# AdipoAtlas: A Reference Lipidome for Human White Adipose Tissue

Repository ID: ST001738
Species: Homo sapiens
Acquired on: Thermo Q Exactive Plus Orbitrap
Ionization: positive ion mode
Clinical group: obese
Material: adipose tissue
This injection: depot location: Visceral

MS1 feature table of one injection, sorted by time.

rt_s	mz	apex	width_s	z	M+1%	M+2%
2067	144.982	1.5e7	11	-	-	-
2067	159.011	2.0e6	3	-	-	-
2069	100.076	4.0e6	6	-	-	-
2069	149.023	3.5e6	18	-	-	-
2070	103.956	3.9e6	6	-	-	-
2071	158.027	2.7e7	6	1	7	-
2071	141.000	8.1e6	5	-	-	-
2071	214.084	2.4e6	11	-	-	-
2072	145.017	2.1e6	6	-	-	-
2072	159.011	2.0e6	6	-	-	-
2072	164.013	2.0e6	18	-	-	-
2073	144.982	1.4e7	7	-	-	-
2073	103.956	3.9e6	8	1	4	-
2074	226.952	4.6e6	57	-	-	-
2074	100.076	4.1e6	9	-	-	-
2074	149.023	3.4e6	11	-	-	-
2076	158.027	2.6e7	14	-	-	-
2079	145.017	2.2e6	5	1	7	-
2079	141.000	7.8e6	4	-	-	-
2080	100.076	3.9e6	7	-	-	-
2080	214.084	2.5e6	11	-	-	-
2081	141.001	8.2e6	3	-	-	-
2081	214.095	2.0e6	23	-	-	-
2082	144.982	1.5e7	8	1	5	-
2082	103.956	4.0e6	5	1	3	-
2086	105.954	1.9e6	15	-	-	-
2087	214.085	2.1e6	8	-	-	-
2089	214.084	2.4e6	6	-	-	-
2089	149.023	3.4e6	8	-	-	-
2090	103.132	8.6e6	3	-	-	-
2090	164.013	2.0e6	14	-	-	-
2090	141.000	7.5e6	3	-	-	-
2091	158.027	2.5e7	4	-	-	-
2093	145.017	2.2e6	14	-	-	-
2093	214.085	2.2e6	8	-	-	-
2094	158.027	2.7e7	5	-	-	-
2094	141.000	8.0e6	4	-	-	-
2096	100.076	4.0e6	10	-	-	-
2096	145.017	2.1e6	3	-	-	-
2097	100.076	4.2e6	2	-	-	-
2098	141.000	7.8e6	3	-	-	-
2098	214.085	2.1e6	8	-	-	-
2100	158.027	2.6e7	5	-	-	-
2100	103.956	4.0e6	16	-	-	-
2100	149.023	3.6e6	8	-	-	-
2101	103.132	8.0e6	2	-	-	-
2101	100.076	4.1e6	4	-	-	-
2101	164.013	2.3e6	5	-	-	-
2101	145.017	2.4e6	13	-	-	-
2102	159.011	2.3e6	45	-	-	-
2104	141.000	7.9e6	6	-	-	-
2104	100.076	3.9e6	2	-	-	-
2104	214.084	2.1e6	8	-	-	-
2104	158.027	2.6e7	7	-	-	-
2104	149.023	3.5e6	3	-	-	-
2107	149.023	3.3e6	3	-	-	-
2108	100.076	4.1e6	5	-	-	-
2109	141.000	8.0e6	8	-	-	-
2110	158.027	2.7e7	4	-	-	-
2110	214.084	2.5e6	13	-	-	-
2111	100.076	4.2e6	4	-	-	-
2115	103.956	4.0e6	8	-	-	-
2116	149.023	3.3e6	5	-	-	-
2116	214.084	2.1e6	3	-	-	-
2118	214.084	2.0e6	6	-	-	-
2118	149.023	3.2e6	4	-	-	-
2120	158.027	2.6e7	10	-	-	-
2120	100.076	4.0e6	16	-	-	-
2121	144.982	1.5e7	9	-	-	-
2121	164.013	1.9e6	11	-	-	-
2121	103.956	4.1e6	9	-	-	-
2122	105.954	2.0e6	11	-	-	-
2123	149.023	3.4e6	6	-	-	-
2123	145.017	2.3e6	15	-	-	-
2123	159.011	2.1e6	6	-	-	-
2124	144.982	1.5e7	2	-	-	-
2125	158.027	2.7e7	13	-	-	-
2125	214.085	2.3e6	9	-	-	-
2126	103.132	8.2e6	3	-	-	-
2128	103.956	3.8e6	4	-	-	-
2128	214.084	2.2e6	5	-	-	-
2129	164.013	2.1e6	11	-	-	-
2130	214.085	2.1e6	6	-	-	-
2131	141.000	8.3e6	13	-	-	-
2131	103.956	4.3e6	6	-	-	-
2132	100.076	3.8e6	4	-	-	-
2132	214.084	2.3e6	21	-	-	-
2133	144.982	1.6e7	5	-	-	-
2134	100.076	4.0e6	4	-	-	-
2135	226.952	4.4e6	8	-	-	-
2135	159.011	2.1e6	11	-	-	-
2136	103.956	3.7e6	4	-	-	-
2137	141.000	8.0e6	3	-	-	-
2138	214.095	2.4e6	66	1	9	-
2138	144.982	1.5e7	3	-	-	-
2139	141.000	7.6e6	3	-	-	-
2140	145.017	2.4e6	16	-	-	-
2140	164.013	2.0e6	5	-	-	-
2140	159.011	2.0e6	7	-	-	-
2141	144.982	1.5e7	3	-	-	-
2144	100.076	4.2e6	9	-	-	-
2144	158.027	2.6e7	11	-	-	-
2144	141.000	7.7e6	5	-	-	-
2144	103.956	4.1e6	5	-	-	-
2145	103.132	8.4e6	5	-	-	-
2145	149.023	3.4e6	4	-	-	-
2145	164.013	2.2e6	4	-	-	-
2145	159.011	2.1e6	3	-	-	-
2146	103.132	7.9e6	3	-	-	-
2146	226.952	4.3e6	12	-	-	-
2146	145.017	2.2e6	7	1	8	-
2147	144.982	1.5e7	7	-	-	-
2147	103.956	3.9e6	4	-	-	-
2148	177.055	2.3e6	61	-	-	-
2149	159.011	2.6e6	4	-	-	-
2149	145.017	2.2e6	2	-	-	-
2149	164.013	2.1e6	3	-	-	-
2150	158.027	2.5e7	2	-	-	-
2151	159.011	2.3e6	4	-	-	-
2151	145.017	2.3e6	12	-	-	-
2152	214.084	2.2e6	16	-	-	-
2153	177.055	2.2e6	13	-	-	-
2154	118.087	1.9e6	40	-	-	-
2154	159.011	2.3e6	6	-	-	-
2155	226.952	4.2e6	8	-	-	-
2155	158.027	2.5e7	4	-	-	-
2155	100.076	4.0e6	7	-	-	-
2157	144.982	1.6e7	3	-	-	-
2157	103.956	4.4e6	12	-	-	-
2157	149.023	3.4e6	22	-	-	-
2158	103.132	8.3e6	5	-	-	-
2158	217.089	2.0e6	272	1	5	-
2158	141.001	8.0e6	14	-	-	-
2159	214.084	2.1e6	13	-	-	-
2160	159.011	2.2e6	2	-	-	-
2161	214.095	1.9e6	7	1	11	-
2162	158.027	2.5e7	3	-	-	-
2162	226.952	4.3e6	3	-	-	-
2162	159.011	1.9e6	2	-	-	-
2163	141.001	7.8e6	7	-	-	-
2164	164.013	2.2e6	16	-	-	-
2167	145.017	2.2e6	7	-	-	-
2167	100.076	4.0e6	2	-	-	-
2168	158.027	2.5e7	6	-	-	-
2169	141.000	7.6e6	4	-	-	-
2170	100.076	4.0e6	4	-	-	-
2170	103.956	3.4e6	4	-	-	-
2170	145.017	2.1e6	3	-	-	-
2171	214.084	2.3e6	9	-	-	-
2172	144.982	1.7e7	23	-	-	-
2172	146.980	7.7e6	128	1	6	-
2172	159.011	2.2e6	4	-	-	-
2172	105.954	2.0e6	51	-	-	-
2173	158.027	2.6e7	3	1	7	5
2174	149.023	3.4e6	6	-	-	-
2176	158.027	2.6e7	4	-	-	-
2176	141.001	8.7e6	5	-	-	-
2176	214.095	2.5e6	15	-	-	-
2177	145.017	2.3e6	7	-	-	-
2177	164.013	2.0e6	3	-	-	-
2178	146.980	7.7e6	9	-	-	-
2178	226.952	4.4e6	12	-	-	-
2178	105.954	2.1e6	13	-	-	-
2178	125.987	1.9e6	20	-	-	-
2179	103.956	4.3e6	2	-	-	-
2179	159.011	2.3e6	5	-	-	-
2180	100.076	4.2e6	13	-	-	-
2180	164.013	2.1e6	6	-	-	-
2180	141.000	7.6e6	2	-	-	-
2180	149.023	3.4e6	3	-	-	-
2181	103.956	4.4e6	2	-	-	-
2182	158.027	2.7e7	13	-	-	-
2182	103.956	4.3e6	4	-	-	-
2184	159.011	2.0e6	3	-	-	-
2186	103.956	3.8e6	2	-	-	-
2188	226.952	4.2e6	5	-	-	-
2188	149.023	3.2e6	2	-	-	-
2188	103.956	4.2e6	4	-	-	-
2189	214.084	2.2e6	18	-	-	-
2191	141.000	7.9e6	4	-	-	-
2191	103.956	4.4e6	3	-	-	-
2191	214.084	2.3e6	13	-	-	-
2191	105.954	2.0e6	9	-	-	-
2192	145.017	2.3e6	9	-	-	-
2193	149.023	3.4e6	5	-	-	-
2193	159.011	1.9e6	9	-	-	-
2195	158.027	2.7e7	4	-	-	-
2196	159.011	2.4e6	6	-	-	-
2196	164.013	2.3e6	20	-	-	-
2196	145.017	2.2e6	4	-	-	-
2197	144.982	1.6e7	8	-	-	-
2197	103.956	4.3e6	6	-	-	-
2198	158.027	2.6e7	11	1	7	5
2199	141.000	8.0e6	4	-	-	-
2200	145.017	2.1e6	3	-	-	-
2201	214.085	2.0e6	9	-	-	-
2201	105.954	1.9e6	6	-	-	-
2203	100.076	4.1e6	9	-	-	-
2203	159.011	2.3e6	9	-	-	-
2204	214.095	2.3e6	82	-	-	-
2204	144.982	1.7e7	6	-	-	-
2204	103.956	4.3e6	6	-	-	-
2206	149.023	3.4e6	10	-	-	-
2206	214.084	2.5e6	12	-	-	-
2208	145.017	2.1e6	5	-	-	-
2209	103.956	4.4e6	5	-	-	-
2210	159.011	2.0e6	2	-	-	-
2211	103.956	4.4e6	3	-	-	-
2212	144.982	1.7e7	11	-	-	-
2212	100.076	4.1e6	5	-	-	-
2212	149.023	3.7e6	5	-	-	-
2212	226.952	4.4e6	24	-	-	-
2212	125.986	1.9e6	48	-	-	-
2213	145.017	2.3e6	5	-	-	-
2214	149.023	3.3e6	3	-	-	-
2215	158.027	2.6e7	3	-	-	-
2215	141.000	8.1e6	6	-	-	-
2216	103.956	4.7e6	11	-	-	-
2217	149.023	3.5e6	9	-	-	-
2217	214.084	2.4e6	9	-	-	-
2217	158.027	2.5e7	3	1	7	-
2218	145.017	2.3e6	2	-	-	-
2219	144.982	1.7e7	4	-	-	-
2219	164.013	2.2e6	13	-	-	-
2219	159.011	2.1e6	4	-	-	-
2220	226.952	4.2e6	16	-	-	-
2221	216.086	1.5e7	328	-	-	-
2221	215.089	2.4e6	41	-	-	-
2221	105.954	2.2e6	22	-	-	-
2221	159.030	1.9e6	3	-	-	-
2222	144.982	1.7e7	3	-	-	-
2223	100.076	4.3e6	7	-	-	-
2223	164.013	2.1e6	3	-	-	-
2225	141.000	7.4e6	3	-	-	-
2225	103.956	4.1e6	3	-	-	-
2225	214.084	2.4e6	13	-	-	-
2226	279.159	2.0e6	1314	-	-	-
2226	164.013	1.9e6	3	-	-	-
2226	158.027	2.4e7	2	-	-	-
2227	145.017	2.3e6	16	-	-	-
2227	159.011	2.2e6	12	-	-	-
2231	158.027	2.6e7	5	1	7	-
2231	144.982	1.7e7	10	-	-	-
2233	149.023	3.5e6	16	-	-	-
2235	103.956	4.5e6	9	-	-	-
2236	158.027	2.7e7	3	-	-	-
2236	226.952	4.3e6	2	-	-	-
2237	164.013	2.4e6	9	-	-	-
2238	145.017	2.4e6	8	-	-	-
2239	100.076	4.3e6	6	-	-	-
2239	226.952	4.3e6	11	-	-	-
2241	144.982	1.6e7	4	-	-	-
2241	141.000	8.3e6	16	-	-	-
2241	214.085	1.9e6	7	-	-	-
2242	158.027	2.7e7	5	1	7	5
2242	103.132	8.2e6	4	-	-	-
2242	105.954	2.1e6	4	-	-	-
2243	214.084	2.4e6	19	-	-	-
2243	145.017	2.3e6	2	-	-	-
2245	145.017	2.2e6	4	-	-	-
2245	159.011	2.1e6	8	-	-	-
2246	158.027	2.6e7	6	1	7	-
2249	149.023	3.5e6	7	-	-	-
2249	214.084	2.3e6	7	-	-	-
2249	105.954	2.2e6	6	-	-	-
2250	144.982	1.8e7	4	-	-	-
2251	164.013	2.5e6	4	-	-	-
2251	145.017	2.3e6	5	-	-	-
2251	159.011	2.2e6	4	-	-	-
2252	158.027	2.4e7	3	-	-	-
2253	103.956	4.5e6	4	-	-	-
2253	164.013	1.9e6	4	-	-	-
2253	144.982	1.8e7	8	-	-	-
2253	105.954	2.0e6	6	-	-	-
2254	141.000	8.1e6	15	-	-	-
2255	100.076	4.1e6	8	-	-	-
2256	214.084	2.2e6	7	-	-	-
2257	103.956	4.5e6	4	-	-	-
2257	226.952	4.2e6	10	-	-	-
2257	159.011	2.5e6	17	-	-	-
2257	145.017	2.3e6	5	-	-	-
2258	164.013	2.5e6	6	-	-	-
2258	105.954	2.2e6	5	-	-	-
2258	149.023	3.1e6	3	-	-	-
2259	158.027	2.6e7	9	-	-	-
2259	214.095	2.1e6	27	-	-	-
2260	226.952	4.0e6	3	-	-	-
2261	214.085	2.0e6	8	-	-	-
2262	145.017	2.3e6	4	-	-	-
2262	164.013	1.9e6	4	-	-	-
2263	226.952	4.1e6	9	-	-	-
2264	158.027	2.6e7	4	-	-	-
2264	141.000	7.9e6	6	-	-	-
2265	146.980	8.3e6	83	1	5	-
2265	100.076	4.2e6	5	-	-	-
2265	105.954	2.3e6	4	-	-	-
2265	144.982	1.8e7	22	-	-	-
2266	103.956	4.8e6	3	-	-	-
2266	145.017	2.3e6	2	-	-	-
2267	214.084	2.2e6	8	-	-	-
2268	105.954	2.1e6	9	-	-	-
2270	158.027	2.6e7	6	-	-	-
2270	103.132	8.3e6	2	-	-	-
2270	226.952	4.1e6	4	-	-	-
2270	149.023	3.6e6	4	-	-	-
2271	164.013	2.4e6	12	-	-	-
2272	145.017	2.3e6	7	-	-	-
2274	338.342	6.2e6	1332	-	-	-
2274	149.023	3.5e6	11	-	-	-
2274	158.027	2.6e7	2	1	7	1
2275	214.084	2.4e6	16	-	-	-
2277	100.076	4.0e6	15	-	-	-
2278	164.013	2.4e6	5	-	-	-
2278	159.011	2.2e6	12	-	-	-
2280	105.954	2.1e6	5	-	-	-
2280	158.027	2.6e7	3	-	-	-
2281	103.956	4.7e6	8	-	-	-
2282	105.954	2.3e6	4	-	-	-
2283	144.982	1.8e7	7	-	-	-
2285	141.000	7.7e6	3	-	-	-
2285	214.084	2.3e6	8	-	-	-
2286	158.027	2.6e7	7	-	-	-
2286	226.952	4.4e6	28	-	-	-
2287	100.076	4.0e6	6	-	-	-
2287	159.011	2.1e6	5	-	-	-
2287	141.001	8.2e6	3	-	-	-
2287	103.956	4.8e6	6	-	-	-
2288	214.084	2.4e6	4	-	-	-
2288	145.017	2.4e6	11	-	-	-
2289	105.954	2.2e6	11	-	-	-
2293	103.956	4.5e6	2	-	-	-
2293	145.017	2.2e6	2	-	-	-
2294	103.956	4.6e6	5	-	-	-
2294	145.017	2.3e6	3	-	-	-
2295	164.013	2.6e6	12	-	-	-
2296	149.023	3.4e6	5	-	-	-
2296	214.084	2.4e6	9	-	-	-
2296	100.076	4.2e6	8	-	-	-
2296	164.013	2.4e6	4	-	-	-
2296	159.011	2.2e6	5	-	-	-
2298	214.095	2.2e6	26	-	-	-
2299	214.084	2.2e6	8	-	-	-
2300	158.027	2.7e7	15	-	-	-
2302	144.982	1.8e7	11	-	-	-
2302	164.013	2.3e6	5	-	-	-
2302	159.011	2.0e6	7	-	-	-
2303	103.132	8.6e6	11	-	-	-
2303	105.954	2.1e6	9	-	-	-
2303	159.030	2.0e6	4	-	-	-
2304	149.023	3.4e6	3	-	-	-
2305	103.956	4.9e6	8	-	-	-
2305	145.017	2.3e6	8	-	-	-
2306	158.027	2.5e7	5	-	-	-
2306	214.095	2.1e6	13	-	-	-
2306	100.076	4.1e6	15	-	-	-
2306	164.013	1.9e6	2	-	-	-
2307	164.013	2.3e6	7	-	-	-
2307	226.952	4.4e6	8	-	-	-
2308	214.084	2.3e6	13	-	-	-
2309	141.000	8.1e6	11	-	-	-
2309	103.956	4.5e6	4	-	-	-
2310	159.011	2.1e6	6	-	-	-
2311	226.952	4.0e6	5	-	-	-
2311	149.023	3.6e6	7	-	-	-
2311	103.956	4.9e6	4	-	-	-
2312	144.982	1.8e7	5	-	-	-
2312	103.132	8.1e6	3	-	-	-
2313	141.000	8.1e6	11	-	-	-
2313	149.023	3.4e6	5	-	-	-
2313	158.027	2.6e7	12	-	-	-
2314	144.982	1.9e7	3	-	-	-
2315	103.956	4.6e6	2	-	-	-
2315	105.954	2.2e6	16	-	-	-
2315	226.952	4.0e6	4	-	-	-
2316	214.084	2.6e6	17	-	-	-
2316	212.074	2.3e6	860	-	-	-
2316	159.011	2.3e6	4	-	-	-
2317	164.013	2.5e6	7	-	-	-
2317	145.017	2.4e6	7	-	-	-
2318	145.017	2.5e6	5	-	-	-
2319	164.013	2.4e6	2	-	-	-
2319	159.011	2.4e6	7	-	-	-
2320	103.956	4.8e6	5	-	-	-
2320	125.986	2.0e6	91	1	4	-
2320	103.132	8.8e6	30	-	-	-
2320	100.076	3.9e6	3	-	-	-
2321	149.023	3.5e6	5	-	-	-
2321	177.055	2.4e6	167	-	-	-
2321	164.013	2.2e6	4	-	-	-
2322	158.027	2.5e7	2	-	-	-
2323	100.076	3.9e6	4	1	13	-
2323	164.013	2.6e6	4	-	-	-
2324	158.027	2.6e7	3	-	-	-
2324	141.000	8.0e6	4	-	-	-
2324	103.956	4.9e6	3	-	-	-
2324	226.952	4.2e6	22	-	-	-
2324	149.023	3.2e6	6	-	-	-
2324	214.095	2.1e6	25	-	-	-
2326	100.076	3.9e6	4	-	-	-
2327	159.011	2.2e6	31	-	-	-
